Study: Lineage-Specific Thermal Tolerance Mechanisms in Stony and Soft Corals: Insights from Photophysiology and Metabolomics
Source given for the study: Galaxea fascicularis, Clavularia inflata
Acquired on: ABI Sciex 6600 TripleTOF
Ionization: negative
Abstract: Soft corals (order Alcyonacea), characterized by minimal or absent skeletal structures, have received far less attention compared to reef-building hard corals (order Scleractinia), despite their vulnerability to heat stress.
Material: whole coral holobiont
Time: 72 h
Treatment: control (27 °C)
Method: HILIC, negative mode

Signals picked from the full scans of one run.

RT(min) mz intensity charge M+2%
1.05 446.202 4.4e3 - -
1.05 501.134 4.3e3 - -
1.05 183.000 4.2e3 - -
1.05 439.195 3.8e3 - -
1.05 603.298 3.8e3 - -
1.05 431.292 3.7e3 - -
1.05 114.020 3.7e3 - -
1.05 179.032 3.5e3 - -
1.05 846.606 3.4e3 - -
1.05 932.544 3.3e3 - -
1.05 139.076 3.3e3 - -
1.05 175.113 3.1e3 - -
1.05 862.610 3.0e3 - -
1.05 391.157 3.0e3 - -
1.05 182.045 2.8e3 - -
1.05 600.294 2.5e3 - -
1.05 778.571 2.4e3 - -
1.06 169.015 2.3e4 - -
1.06 97.029 1.4e4 - -
1.06 125.024 1.3e4 - -
1.06 572.269 8.8e3 - -
1.06 250.144 6.3e3 - -
1.06 72.993 3.9e3 - -
1.06 222.077 3.9e3 - -
1.06 991.557 3.7e3 - -
1.06 340.068 3.5e3 - -
1.06 844.595 2.9e3 - -
1.07 837.480 5.1e3 - -
1.07 383.278 4.9e3 - -
1.07 223.133 4.6e3 - -
1.07 195.077 2.8e3 - -
1.07 172.060 2.3e3 - -
1.08 150.022 1.3e4 - -
1.08 362.103 3.8e3 - -
1.08 425.119 3.4e3 - -
1.08 76.970 3.2e3 - -
1.08 477.278 2.9e3 - -
1.08 269.211 2.7e3 - -
1.08 655.330 2.7e3 - -
1.08 164.035 2.6e3 - -
1.09 99.925 9.3e3 - -
1.09 251.126 5.2e3 - -
1.09 254.105 3.7e3 - -
1.09 553.179 3.5e3 - -
1.09 190.087 2.5e3 - -
1.10 245.033 2.0e4 - -
1.10 594.339 1.1e4 1 -
1.10 211.010 1.0e4 - -
1.10 100.004 5.6e3 - -
1.10 271.226 4.3e3 - -
1.10 305.111 4.1e3 - -
1.10 725.209 3.7e3 - -
1.10 151.049 3.0e3 - -
1.10 119.976 2.8e3 - -
1.10 349.034 2.8e3 - -
1.10 322.073 2.3e3 - -
1.11 815.494 1.3e4 1 -
1.11 475.229 6.2e3 - -
1.11 313.182 5.6e3 - -
1.11 371.197 3.7e3 - -
1.11 566.216 3.6e3 - -
1.11 349.088 3.2e3 - -
1.11 345.079 3.1e3 - -
1.11 556.176 2.9e3 - -
1.11 172.025 2.5e3 - -
1.11 611.221 2.4e3 - -
1.12 453.247 1.1e4 1 -
1.12 395.144 9.0e3 - -
1.12 277.115 8.5e3 - -
1.12 233.154 6.3e3 - -
1.12 600.202 5.0e3 - -
1.12 713.251 5.0e3 - -
1.12 275.071 4.2e3 - -
1.12 725.361 3.6e3 - -
1.12 359.116 3.0e3 - -
1.12 423.197 2.2e3 - -
1.14 337.236 3.6e4 - -
1.14 813.481 1.9e4 1 -
1.14 332.195 5.8e3 - -
1.14 169.086 5.6e3 - -
1.14 311.221 3.0e3 - -
1.14 568.313 2.8e3 - -
1.14 227.033 2.7e3 - -
1.14 96.960 2.4e3 - -
1.15 367.212 2.9e4 1 -
1.15 292.122 1.4e4 - -
1.15 494.176 1.2e4 - -
1.15 391.260 8.1e3 - -
1.15 376.050 2.7e3 - -
1.15 492.158 2.2e3 - -
1.16 789.484 1.2e4 - -
1.16 346.094 4.2e3 - -
1.16 223.100 3.7e3 - -
1.16 336.093 2.6e3 - -
1.16 508.230 2.1e3 - -
1.17 771.517 2.2e4 1 -
1.17 188.002 1.5e4 - -
1.17 789.478 1.2e4 1 -
1.17 290.079 1.1e4 - -
1.17 349.236 5.9e3 - -
